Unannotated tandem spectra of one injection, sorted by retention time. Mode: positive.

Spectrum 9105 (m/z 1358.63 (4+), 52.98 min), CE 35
{1748.8048, 6}|{1807.3606, 5}|{1890.3507, 12}|{1896.4889, 6}|{1902.2245, 6}|{1932.0685, 17}|{1939.6058, 7}|{1942.1510, 6}|{1944.6989, 41}|{1951.9177, 9}|{1953.2522, 24}|{1954.4119, 5}|{1957.4026, 39}|{1960.6941, 17}|{1962.1090, 8}|{1967.8883, 4}|{1976.9327, 9}|{1979.7111, 9}|{1984.4242, 100}|{1985.2415, 15}|{1986.3893, 7}|{1988.3673, 14}|{1989.3947, 7}|{1990.0554, 23}|{1991.1708, 18}|{1994.3586, 7}|{1995.5970, 5}|{1999.5721, 32}.

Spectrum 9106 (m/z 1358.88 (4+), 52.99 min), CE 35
{1864.4481, 9}|{1894.5177, 13}|{1927.5712, 3}|{1944.5919, 4}|{1948.4865, 3}|{1952.7792, 7}|{1957.5861, 24}|{1963.1024, 4}|{1965.8014, 3}|{1973.4462, 4}|{1979.3016, 2}|{1983.5128, 5}|{1985.7366, 10}|{1987.0165, 3}|{1988.4700, 4}|{1990.5787, 8}|{1992.3273, 100}|{1993.1956, 4}|{1993.9358, 7}|{1996.8250, 4}|{1999.0543, 2}.

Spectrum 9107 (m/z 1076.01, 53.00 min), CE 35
{507.0714, 21}|{576.9388, 59}|{680.3329, 7}|{742.4533, 36}|{748.5228, 35}|{770.8047, 21}|{792.0593, 84}|{830.8916, 10}|{850.4489, 9}|{863.1510, 46}|{928.4332, 9}|{933.5659, 88}|{977.7563, 18}|{978.7166, 55}|{995.2795, 7}|{1035.0920, 65}|{1048.6907, 11}|{1050.7910, 15}|{1054.2090, 100}.

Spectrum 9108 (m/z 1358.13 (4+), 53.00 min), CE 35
{1847.3878, 6}|{1848.1282, 16}|{1898.2728, 12}|{1907.2809, 7}|{1915.9124, 24}|{1923.3093, 8}|{1939.6676, 7}|{1940.9808, 18}|{1942.8790, 8}|{1944.3871, 100}|{1945.8235, 14}|{1949.9806, 8}|{1951.0911, 6}|{1952.2416, 13}|{1958.8578, 5}|{1959.7615, 23}|{1969.2721, 7}|{1971.1586, 8}|{1974.1490, 24}|{1978.8358, 8}|{1980.4506, 18}|{1983.5315, 5}|{1984.4095, 20}|{1985.6124, 7}|{1990.3171, 12}|{1991.8259, 6}|{1998.0653, 14}|{1999.9601, 5}.

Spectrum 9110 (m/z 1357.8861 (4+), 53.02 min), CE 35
{1697.3806, 30}|{1760.7454, 17}|{1788.9894, 12}|{1807.5242, 32}|{1879.9695, 31}|{1891.4202, 67}|{1905.1737, 32}|{1913.6715, 14}|{1919.3572, 17}|{1920.2936, 46}|{1925.8885, 68}|{1943.7620, 14}|{1947.0203, 16}|{1948.8167, 13}|{1950.1359, 12}|{1961.5839, 56}|{1965.2844, 18}|{1967.7372, 60}|{1968.9446, 13}|{1972.4772, 12}|{1974.0797, 36}|{1975.5775, 28}|{1979.6329, 100}|{1982.9431, 23}|{1987.9554, 12}|{1994.9694, 36}|{1995.8473, 33}|{1998.8390, 11}.

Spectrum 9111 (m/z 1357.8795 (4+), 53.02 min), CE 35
{1779.5178, 7}|{1815.6566, 9}|{1847.0594, 5}|{1877.9994, 7}|{1903.2743, 9}|{1904.4020, 13}|{1907.7584, 5}|{1919.5934, 5}|{1920.8531, 12}|{1940.9309, 10}|{1947.5226, 9}|{1948.7590, 10}|{1953.5226, 6}|{1956.0680, 96}|{1967.7487, 16}|{1970.0726, 8}|{1972.7018, 22}|{1976.4323, 7}|{1977.5560, 52}|{1980.4960, 10}|{1982.1042, 10}|{1982.7419, 26}|{1987.0045, 10}|{1989.7594, 100}|{1994.8461, 36}|{1995.9774, 42}|{1998.6002, 18}|{1999.5779, 14}.

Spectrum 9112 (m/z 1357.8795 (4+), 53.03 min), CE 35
{1820.2050, 3}|{1851.0226, 4}|{1884.3831, 4}|{1902.3870, 4}|{1905.1375, 3}|{1910.8142, 3}|{1916.6229, 4}|{1917.7404, 22}|{1921.1349, 9}|{1922.6115, 4}|{1926.8323, 2}|{1949.8196, 5}|{1950.5629, 12}|{1959.0646, 26}|{1961.0043, 3}|{1962.0455, 13}|{1966.0016, 3}|{1966.7689, 39}|{1973.2550, 47}|{1978.0613, 100}|{1980.6085, 7}|{1981.3317, 5}|{1982.8303, 19}|{1986.7336, 12}|{1987.7855, 6}|{1988.5383, 7}|{1991.1614, 4}|{1995.5197, 6}.

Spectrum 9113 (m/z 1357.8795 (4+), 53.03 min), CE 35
{1556.2433, 7}|{1822.7025, 31}|{1877.5125, 9}|{1887.8473, 19}|{1888.4890, 12}|{1894.1273, 9}|{1896.3441, 10}|{1899.9719, 16}|{1922.9022, 7}|{1928.3464, 9}|{1930.1417, 22}|{1950.4701, 43}|{1952.8998, 6}|{1956.7767, 60}|{1961.3793, 25}|{1962.0344, 90}|{1968.5217, 13}|{1969.7906, 99}|{1971.8132, 9}|{1976.2545, 51}|{1982.1476, 37}|{1983.8539, 42}|{1987.0599, 100}|{1988.2468, 7}|{1989.2272, 15}|{1992.9962, 59}|{1997.5182, 10}|{1998.2638, 37}.

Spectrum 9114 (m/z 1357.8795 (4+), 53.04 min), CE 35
{1651.3561, 4}|{1779.9125, 3}|{1811.7209, 7}|{1814.4280, 4}|{1846.4169, 3}|{1905.3920, 3}|{1912.3146, 51}|{1917.3517, 5}|{1932.3235, 4}|{1947.7906, 3}|{1950.5413, 4}|{1953.1425, 2}|{1955.1859, 6}|{1964.1146, 2}|{1966.7610, 6}|{1969.4944, 3}|{1972.5563, 23}|{1976.2133, 4}|{1979.9410, 30}|{1980.9100, 4}|{1983.4470, 6}|{1984.7584, 18}|{1987.8781, 4}|{1989.0935, 100}|{1991.1707, 16}|{1994.5398, 2}|{1998.1628, 31}|{1998.8000, 4}.

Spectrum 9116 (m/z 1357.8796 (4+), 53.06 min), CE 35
{1236.9645, 6}|{1819.4003, 22}|{1859.7732, 5}|{1873.2346, 6}|{1877.9421, 17}|{1885.0066, 33}|{1889.1691, 8}|{1898.1547, 6}|{1909.8542, 7}|{1911.9177, 5}|{1913.3860, 10}|{1941.7482, 28}|{1946.5629, 13}|{1947.4979, 9}|{1951.5494, 71}|{1954.1791, 24}|{1958.2203, 22}|{1962.8142, 17}|{1964.3337, 55}|{1969.8365, 73}|{1977.0590, 16}|{1978.2897, 15}|{1979.9449, 6}|{1988.8441, 100}|{1991.3944, 18}|{1995.3048, 28}|{1997.0958, 31}|{1998.9913, 75}.

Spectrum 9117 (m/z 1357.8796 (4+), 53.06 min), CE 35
{1769.1282, 5}|{1887.9364, 4}|{1894.5685, 13}|{1915.3303, 4}|{1918.3954, 6}|{1920.4972, 8}|{1923.2841, 19}|{1927.8295, 6}|{1929.6813, 8}|{1943.0203, 100}|{1948.8718, 9}|{1956.2772, 4}|{1961.0150, 5}|{1962.7844, 73}|{1967.6222, 5}|{1972.1725, 46}|{1973.9508, 5}|{1975.3622, 6}|{1978.6432, 6}|{1979.6986, 67}|{1982.3352, 18}|{1984.0959, 5}|{1988.7013, 9}|{1989.4694, 4}|{1990.2968, 5}|{1991.5789, 11}|{1993.8422, 7}|{1995.5031, 13}.

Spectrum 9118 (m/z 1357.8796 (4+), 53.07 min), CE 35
{1413.8932, 9}|{1833.6332, 7}|{1848.2448, 5}|{1859.8561, 11}|{1861.1942, 26}|{1901.9784, 8}|{1909.1858, 11}|{1919.2454, 18}|{1921.4891, 5}|{1928.2069, 5}|{1931.5920, 18}|{1934.0275, 5}|{1937.8888, 4}|{1954.9006, 5}|{1960.7058, 14}|{1963.2906, 29}|{1964.3689, 24}|{1973.7201, 6}|{1978.6691, 29}|{1979.3282, 8}|{1981.8567, 42}|{1987.0862, 31}|{1990.8899, 32}|{1993.6155, 14}|{1995.1976, 4}|{1996.4716, 7}|{1998.4164, 4}|{1999.5442, 100}.

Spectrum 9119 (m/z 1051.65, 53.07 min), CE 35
{317.7283, 8}|{435.2625, 6}|{1032.2703, 100}.

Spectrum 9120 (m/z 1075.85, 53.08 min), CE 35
{335.8642, 16}|{337.0387, 40}|{680.3824, 51}|{711.3749, 10}|{730.9506, 18}|{750.8353, 32}|{755.1552, 21}|{791.9695, 43}|{864.8000, 23}|{898.5748, 26}|{906.1583, 100}|{909.9622, 11}|{921.6583, 68}|{936.7874, 15}|{1005.0840, 43}|{1014.3243, 43}|{1056.8802, 28}|{1060.3525, 95}.

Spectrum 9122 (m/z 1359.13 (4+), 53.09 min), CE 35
{1424.0320, 24}|{1657.4921, 15}|{1891.1418, 18}|{1895.3698, 23}|{1905.4611, 16}|{1914.8260, 14}|{1925.1659, 16}|{1929.6271, 27}|{1932.2750, 45}|{1937.9929, 38}|{1938.8475, 20}|{1940.7054, 47}|{1942.0665, 49}|{1951.1158, 14}|{1951.8928, 29}|{1952.9542, 100}|{1957.6282, 38}|{1959.8699, 28}|{1964.0677, 75}|{1966.2059, 15}|{1973.9279, 34}|{1979.1913, 44}|{1982.1998, 68}|{1983.9857, 15}|{1985.2140, 27}|{1986.7023, 28}|{1993.5203, 20}|{1997.1417, 31}.

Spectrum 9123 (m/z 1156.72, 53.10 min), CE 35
{341.1488, 5}|{410.3434, 5}|{555.3966, 4}|{711.0714, 4}|{898.5360, 10}|{911.7545, 5}|{958.6416, 13}|{1046.3083, 26}|{1073.7588, 35}|{1132.2229, 26}|{1138.1858, 3}|{1138.9871, 13}|{1140.6035, 100}.

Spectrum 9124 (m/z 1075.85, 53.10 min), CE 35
{371.3421, 14}|{522.0547, 18}|{547.8893, 33}|{623.4471, 35}|{625.3008, 33}|{719.4854, 22}|{787.2422, 11}|{792.2676, 19}|{825.6927, 39}|{836.3921, 51}|{898.7971, 36}|{916.3289, 100}|{918.2491, 25}|{927.8105, 41}|{1025.0786, 32}|{1026.7883, 50}|{1027.5830, 33}|{1039.7393, 35}|{1041.1677, 17}.

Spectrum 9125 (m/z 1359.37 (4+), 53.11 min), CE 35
{1814.3993, 7}|{1830.6581, 3}|{1851.3597, 6}|{1899.3204, 5}|{1901.4426, 4}|{1914.7662, 3}|{1925.8831, 19}|{1927.4314, 11}|{1931.9291, 3}|{1933.1941, 15}|{1935.1438, 7}|{1937.2570, 13}|{1945.9641, 3}|{1948.9615, 3}|{1951.4606, 9}|{1957.0026, 4}|{1959.7664, 34}|{1973.4020, 39}|{1977.5182, 4}|{1982.4769, 17}|{1983.4088, 3}|{1984.4823, 100}|{1985.2103, 9}|{1987.3972, 4}|{1989.0045, 6}|{1990.5989, 9}|{1991.4705, 9}|{1999.8571, 16}.

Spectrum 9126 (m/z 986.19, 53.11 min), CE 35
{421.3316, 6}|{537.5319, 8}|{577.3837, 8}|{715.5042, 22}|{742.8187, 13}|{781.7571, 19}|{792.3741, 24}|{825.3357, 28}|{843.4036, 12}|{888.7234, 9}|{959.8896, 6}|{965.9648, 99}|{968.1285, 42}|{969.6873, 100}|{970.5947, 8}.

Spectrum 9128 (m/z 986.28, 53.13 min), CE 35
{679.1157, 23}|{685.1691, 7}|{732.3182, 8}|{733.7733, 31}|{742.6822, 46}|{792.5907, 28}|{798.7338, 9}|{825.5312, 9}|{829.4839, 24}|{847.4120, 23}|{864.2780, 19}|{866.9086, 20}|{896.3035, 42}|{901.0914, 16}|{901.8214, 7}|{915.2933, 28}|{929.1149, 42}|{937.7825, 38}|{950.2964, 7}|{956.5718, 70}|{957.7017, 14}|{959.1526, 21}|{959.8530, 13}|{964.5073, 56}|{965.8684, 80}|{967.0222, 30}|{968.2655, 20}|{969.6875, 100}.

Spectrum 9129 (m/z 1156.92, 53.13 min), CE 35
{518.1877, 22}|{700.4919, 12}|{721.7869, 19}|{731.0374, 10}|{800.1943, 7}|{875.4407, 22}|{952.6967, 33}|{1056.8218, 11}|{1094.8729, 20}|{1107.9070, 100}|{1131.4575, 90}.

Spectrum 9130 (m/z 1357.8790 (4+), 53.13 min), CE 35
{1710.7089, 8}|{1755.2045, 9}|{1878.6359, 7}|{1887.8026, 7}|{1912.0394, 21}|{1925.3756, 21}|{1928.0988, 8}|{1935.7063, 9}|{1939.5614, 25}|{1941.2986, 20}|{1950.1495, 14}|{1953.6774, 9}|{1957.6434, 51}|{1964.4020, 13}|{1966.3568, 29}|{1971.5774, 8}|{1972.7157, 9}|{1973.9611, 7}|{1975.7372, 11}|{1977.9650, 8}|{1986.0989, 14}|{1987.2560, 10}|{1992.3263, 100}|{1993.3489, 10}|{1994.8904, 10}|{1996.8129, 67}|{1998.4089, 10}|{1999.7952, 66}.

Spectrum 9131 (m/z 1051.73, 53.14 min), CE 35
{601.7972, 46}|{800.6322, 15}|{837.8929, 25}|{912.7397, 18}|{946.1608, 80}|{999.7277, 100}|{1010.5431, 38}|{1018.5328, 26}.

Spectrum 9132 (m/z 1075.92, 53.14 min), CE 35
{511.7560, 6}|{548.8258, 22}|{550.2910, 7}|{632.9092, 13}|{773.3958, 11}|{819.8638, 42}|{865.6378, 27}|{913.0840, 50}|{1014.9514, 88}|{1016.5680, 41}|{1043.9673, 100}.

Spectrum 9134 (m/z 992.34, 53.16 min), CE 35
{441.2426, 7}|{492.3499, 21}|{570.3408, 17}|{639.3094, 9}|{739.6373, 18}|{750.1475, 10}|{772.9827, 36}|{793.1586, 9}|{795.7799, 8}|{807.2319, 11}|{808.5154, 7}|{845.1338, 13}|{862.3475, 9}|{880.1147, 9}|{885.7899, 8}|{903.7628, 14}|{910.2670, 74}|{912.1644, 6}|{933.5618, 10}|{939.0223, 16}|{942.4854, 39}|{945.6475, 7}|{960.1849, 26}|{964.6100, 100}|{966.9301, 9}|{968.2644, 7}|{970.2899, 40}|{974.6930, 9}.

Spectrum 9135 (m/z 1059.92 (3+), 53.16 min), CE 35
{1133.4835, 5}|{1292.8965, 5}|{1368.7850, 6}|{1672.3054, 6}|{1770.7745, 3}|{1783.4530, 16}|{1913.7291, 7}|{1931.1276, 7}|{1943.4143, 12}|{1945.7913, 8}|{1952.3785, 12}|{1956.7355, 16}|{1958.5496, 12}|{1967.7366, 7}|{1968.4581, 3}|{1970.7429, 5}|{1973.4348, 7}|{1979.9564, 26}|{1980.9862, 3}|{1983.3866, 5}|{1984.7521, 31}|{1986.0143, 16}|{1988.4462, 27}|{1989.7289, 76}|{1993.6537, 100}|{1997.0094, 4}|{1998.2880, 13}|{1999.0735, 59}.

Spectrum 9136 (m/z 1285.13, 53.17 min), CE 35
{422.4800, 8}|{441.7565, 5}|{471.5046, 9}|{570.7871, 19}|{687.7340, 26}|{829.6605, 44}|{898.7319, 21}|{1054.8782, 13}|{1203.6130, 45}|{1207.3445, 22}|{1231.4590, 71}|{1236.3494, 100}|{1256.0123, 76}|{1257.3096, 66}|{1257.9913, 38}|{1261.4756, 53}|{1267.6470, 17}.

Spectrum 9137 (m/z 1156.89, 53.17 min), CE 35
{855.4520, 23}|{860.6759, 16}|{877.3748, 21}|{906.6931, 6}|{927.3445, 6}|{949.5303, 10}|{986.8378, 7}|{1076.9811, 12}|{1085.2329, 66}|{1090.5823, 14}|{1106.0507, 21}|{1128.6582, 66}|{1131.4939, 20}|{1132.6958, 3}|{1134.8729, 100}|{1139.6400, 11}.

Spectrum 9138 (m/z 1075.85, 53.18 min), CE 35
{395.3109, 6}|{754.0450, 8}|{792.1729, 97}|{898.5706, 22}|{946.7784, 9}|{949.6995, 100}|{1020.1112, 57}|{1020.8959, 17}|{1028.4435, 8}|{1032.7727, 13}|{1039.5792, 27}|{1051.5193, 38}|{1055.8713, 6}.

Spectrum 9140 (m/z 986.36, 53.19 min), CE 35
{714.4091, 8}|{787.3558, 12}|{827.8348, 31}|{865.0718, 33}|{900.0616, 40}|{944.5837, 26}|{959.2606, 100}|{960.6504, 14}.

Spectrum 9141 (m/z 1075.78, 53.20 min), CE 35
{383.5384, 24}|{634.2343, 100}|{798.0038, 75}.

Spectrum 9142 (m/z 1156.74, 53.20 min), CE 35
{568.1616, 29}|{787.4646, 14}|{930.5570, 11}|{980.5181, 12}|{1109.6753, 35}|{1116.3951, 51}|{1131.8926, 100}|{1138.8297, 26}|{1140.4113, 70}.

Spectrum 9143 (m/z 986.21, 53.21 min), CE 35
{575.9713, 17}|{690.0922, 15}|{720.9941, 57}|{723.0810, 15}|{742.3300, 14}|{747.1934, 44}|{753.8242, 48}|{772.6481, 35}|{775.8802, 28}|{787.4678, 14}|{846.7955, 100}|{849.0609, 44}|{867.9915, 23}|{895.3209, 71}|{898.5648, 18}|{908.2314, 27}|{911.8135, 77}|{931.8180, 14}|{947.3386, 18}|{957.3621, 20}|{958.8456, 52}|{959.5636, 24}|{965.6655, 38}|{968.2222, 81}|{969.6172, 57}|{970.7498, 15}|{974.0317, 29}|{978.5198, 17}.

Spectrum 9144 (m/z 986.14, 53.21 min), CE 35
{262.2817, 46}|{580.3817, 28}|{741.0579, 30}|{742.3561, 44}|{754.3281, 17}|{755.0320, 40}|{819.5573, 24}|{825.4662, 100}|{836.0190, 13}|{850.9956, 14}|{899.8209, 7}|{921.7806, 28}|{937.0690, 64}|{946.1749, 20}|{959.4609, 28}|{968.1393, 34}.

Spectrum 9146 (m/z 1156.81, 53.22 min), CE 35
{505.3734, 36}|{567.1428, 11}|{813.8381, 58}|{858.9858, 100}|{955.0852, 47}|{1073.5292, 47}|{1139.6348, 20}.

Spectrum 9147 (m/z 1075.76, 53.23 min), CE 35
{911.0938, 32}|{982.3788, 11}|{1035.8196, 100}|{1043.5962, 8}|{1058.5481, 57}|{1060.2703, 14}.

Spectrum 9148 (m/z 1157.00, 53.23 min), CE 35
{410.2567, 11}|{518.5153, 9}|{569.5030, 5}|{730.5871, 3}|{742.6170, 3}|{764.5131, 10}|{865.6121, 17}|{898.9034, 27}|{907.4138, 17}|{985.2982, 27}|{998.3906, 12}|{1031.5721, 7}|{1053.2350, 7}|{1055.4960, 13}|{1058.2805, 8}|{1086.4775, 12}|{1096.1382, 11}|{1110.6506, 17}|{1122.8438, 100}|{1133.3463, 8}.

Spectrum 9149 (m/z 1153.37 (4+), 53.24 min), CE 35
{1132.3733, 10}|{1730.9700, 22}|{1811.7361, 65}|{1837.9193, 7}|{1853.1741, 14}|{1865.6569, 24}|{1891.2465, 18}|{1908.8834, 59}|{1920.0735, 27}|{1922.4359, 11}|{1930.1910, 21}|{1932.6744, 40}|{1934.6371, 41}|{1953.3534, 11}|{1955.5725, 100}|{1958.7118, 24}|{1963.8220, 91}|{1964.5046, 11}|{1968.2618, 41}|{1971.8949, 30}|{1975.9115, 21}|{1976.6525, 9}|{1978.8547, 19}|{1982.1423, 6}|{1984.3850, 11}|{1989.7623, 70}|{1990.8917, 11}|{1999.1757, 27}.

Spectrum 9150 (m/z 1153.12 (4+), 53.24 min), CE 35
{962.5912, 3}|{1135.2095, 8}|{1139.2051, 5}|{1337.8202, 3}|{1843.3987, 6}|{1862.0436, 18}|{1881.9386, 31}|{1886.3855, 10}|{1889.3929, 9}|{1913.8226, 7}|{1935.6077, 4}|{1942.1296, 9}|{1947.8240, 2}|{1959.5651, 4}|{1963.0070, 2}|{1963.9851, 3}|{1968.1681, 14}|{1971.1288, 100}|{1972.3596, 21}|{1975.9745, 16}|{1984.8461, 31}|{1987.1125, 3}|{1988.6613, 44}|{1989.9100, 15}|{1992.5208, 10}|{1993.2328, 7}|{1996.1395, 14}|{1999.8455, 6}.

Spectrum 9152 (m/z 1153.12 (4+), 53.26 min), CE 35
{1134.1279, 4}|{1293.7795, 4}|{1294.4008, 7}|{1836.7307, 6}|{1866.0095, 4}|{1871.7845, 9}|{1893.2308, 3}|{1903.7990, 4}|{1904.5992, 5}|{1920.5680, 9}|{1923.6810, 3}|{1934.7484, 13}|{1941.7631, 3}|{1943.0182, 8}|{1950.5535, 64}|{1953.3107, 4}|{1965.3546, 7}|{1967.3624, 4}|{1971.8324, 3}|{1972.9579, 6}|{1976.9125, 4}|{1979.4929, 8}|{1985.9996, 26}|{1989.4425, 22}|{1991.3304, 22}|{1993.1936, 44}|{1994.5739, 3}|{1995.5911, 100}.

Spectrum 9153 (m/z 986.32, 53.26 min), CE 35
{653.6821, 25}|{711.3839, 9}|{742.4196, 20}|{783.0994, 18}|{785.8523, 11}|{793.3831, 12}|{826.4324, 19}|{864.3636, 10}|{879.2603, 14}|{898.6868, 19}|{905.6089, 13}|{915.9050, 35}|{918.1179, 28}|{921.8318, 16}|{934.9037, 10}|{937.7957, 11}|{949.9640, 26}|{956.9060, 31}|{957.8811, 34}|{958.8076, 18}|{963.0845, 15}|{965.4716, 100}|{968.1365, 10}|{969.7070, 76}|{970.8352, 10}|{971.9506, 23}|{973.0068, 13}|{973.9265, 9}.

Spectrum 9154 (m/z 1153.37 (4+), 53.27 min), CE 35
{1053.4797, 28}|{1132.3362, 26}|{1134.7200, 30}|{1203.3419, 34}|{1790.6549, 28}|{1832.5712, 37}|{1837.0131, 32}|{1901.9319, 15}|{1904.1223, 15}|{1924.6566, 56}|{1927.2863, 15}|{1935.5526, 13}|{1947.3557, 26}|{1948.6146, 16}|{1957.4799, 53}|{1959.4343, 22}|{1961.9174, 25}|{1962.8049, 100}|{1965.1639, 19}|{1967.0256, 67}|{1971.6610, 14}|{1978.2133, 47}|{1980.1083, 76}|{1985.4988, 39}|{1986.6041, 28}|{1992.9222, 23}|{1994.6301, 17}|{1999.5175, 60}.

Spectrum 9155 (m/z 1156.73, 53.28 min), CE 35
{410.4554, 48}|{526.5009, 14}|{622.2625, 60}|{903.5854, 100}|{1095.0400, 8}|{1102.1982, 14}|{1114.0540, 54}|{1139.3331, 40}.

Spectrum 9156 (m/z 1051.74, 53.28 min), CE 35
{423.2783, 28}|{456.2881, 47}|{575.4187, 11}|{741.0970, 56}|{742.6271, 11}|{965.6555, 36}|{1016.7294, 39}|{1022.6084, 28}|{1033.4060, 28}|{1034.1699, 10}|{1035.5892, 100}.

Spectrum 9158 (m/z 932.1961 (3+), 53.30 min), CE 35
{441.3375, 6}|{730.8289, 10}|{742.3981, 22}|{765.9424, 13}|{822.3484, 27}|{850.8842, 20}|{855.4700, 16}|{893.1989, 100}|{895.1217, 6}|{898.7120, 34}|{914.5497, 6}|{948.9034, 20}|{1027.1519, 65}|{1034.6174, 9}|{1094.6858, 14}|{1151.7970, 26}|{1177.6726, 75}|{1282.7504, 92}|{1283.7365, 6}|{1334.6606, 15}|{1643.7957, 9}|{1700.8541, 8}|{1958.2917, 49}|{1978.1189, 7}|{1985.3718, 21}|{1991.3771, 22}|{1994.1722, 14}|{1999.6896, 22}.

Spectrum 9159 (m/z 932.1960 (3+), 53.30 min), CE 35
{547.9205, 5}|{576.4319, 4}|{731.0269, 5}|{742.4045, 6}|{765.8858, 7}|{822.5933, 22}|{851.1324, 19}|{855.5182, 11}|{893.3034, 100}|{894.1961, 8}|{898.6353, 9}|{899.5620, 4}|{914.5309, 6}|{949.1068, 11}|{1027.2375, 38}|{1055.7378, 7}|{1077.4806, 5}|{1094.7305, 14}|{1151.7703, 16}|{1177.8386, 49}|{1282.9558, 59}|{1334.5065, 9}|{1530.6803, 4}|{1643.6798, 4}|{1700.8405, 6}|{1879.9052, 11}|{1970.6893, 5}|{1984.3002, 15}.

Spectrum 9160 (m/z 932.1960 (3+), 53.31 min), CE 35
{822.3452, 16}|{850.8934, 14}|{893.0811, 100}|{898.6770, 13}|{1015.4444, 9}|{1027.1825, 16}|{1094.5916, 6}|{1177.6975, 36}|{1282.6591, 55}|{1643.7809, 7}|{1862.0696, 20}|{1886.5077, 14}|{1900.6075, 17}|{1919.4304, 27}|{1921.0177, 11}|{1930.0262, 9}|{1937.6135, 9}|{1941.1067, 8}|{1942.0701, 7}|{1946.6697, 7}|{1952.8964, 10}|{1968.6233, 22}|{1976.9260, 9}|{1978.1531, 10}|{1985.9755, 7}|{1990.8793, 9}|{1991.6360, 31}|{1993.7069, 13}.

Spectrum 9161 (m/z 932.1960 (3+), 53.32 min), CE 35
{441.2797, 4}|{547.8168, 4}|{633.1167, 4}|{731.0737, 9}|{742.4059, 9}|{766.0414, 6}|{822.6050, 23}|{851.1321, 16}|{855.7133, 14}|{893.4389, 100}|{894.7659, 5}|{898.6609, 10}|{899.7173, 5}|{914.5446, 5}|{949.1959, 10}|{1027.0608, 28}|{1027.8352, 26}|{1055.7957, 8}|{1094.7588, 11}|{1151.7565, 12}|{1152.8406, 7}|{1178.1030, 65}|{1283.0861, 65}|{1283.9432, 11}|{1334.7009, 10}|{1966.9471, 7}|{1974.9972, 8}|{1987.0237, 13}.

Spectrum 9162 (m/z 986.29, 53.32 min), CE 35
{542.7573, 17}|{616.1078, 32}|{653.6288, 23}|{681.3360, 22}|{725.8600, 27}|{731.7003, 31}|{754.3265, 28}|{786.9708, 21}|{802.4739, 20}|{826.3702, 14}|{864.0917, 41}|{899.2162, 49}|{909.0071, 22}|{929.6570, 75}|{931.9548, 17}|{938.6086, 39}|{940.5103, 70}|{942.7158, 16}|{945.0757, 16}|{952.6809, 25}|{953.3862, 29}|{957.3912, 52}|{958.4139, 18}|{963.1215, 24}|{964.3915, 27}|{965.0281, 88}|{965.7142, 22}|{969.6737, 100}.

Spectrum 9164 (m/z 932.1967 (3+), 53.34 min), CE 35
{441.3191, 6}|{547.9659, 9}|{730.9473, 9}|{742.4118, 8}|{822.3438, 29}|{850.9615, 27}|{855.4252, 26}|{893.1971, 100}|{898.6357, 22}|{914.3867, 9}|{948.9451, 15}|{1027.1692, 52}|{1094.8340, 19}|{1151.7252, 19}|{1177.7144, 79}|{1282.7664, 84}|{1283.8026, 7}|{1334.5873, 12}|{1530.6892, 6}|{1643.6000, 12}|{1700.7745, 7}|{1903.6775, 7}|{1908.9747, 13}|{1911.9603, 26}|{1956.4662, 9}|{1971.4690, 8}|{1977.5144, 14}|{1993.6942, 10}.

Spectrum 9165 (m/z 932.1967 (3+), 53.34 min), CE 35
{576.4686, 6}|{730.8764, 6}|{742.4063, 13}|{765.8870, 12}|{817.8663, 5}|{822.4688, 24}|{850.8284, 13}|{851.5158, 12}|{855.5574, 14}|{893.2700, 100}|{894.1372, 8}|{898.6352, 18}|{914.4583, 7}|{949.1186, 13}|{1027.2981, 45}|{1055.6600, 5}|{1094.7949, 12}|{1151.8174, 12}|{1177.6298, 51}|{1178.3197, 18}|{1282.9579, 93}|{1530.5438, 5}|{1643.5027, 6}|{1700.7205, 5}|{1932.6677, 12}|{1936.3420, 6}|{1943.0272, 6}|{1950.1185, 22}.

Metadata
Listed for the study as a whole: food metagenome, blank sample
Instrument: LTQ-FT (Thermo Fisher Scientific)
Sample: organism: food metagenome; food: Liquid milk
Dataset: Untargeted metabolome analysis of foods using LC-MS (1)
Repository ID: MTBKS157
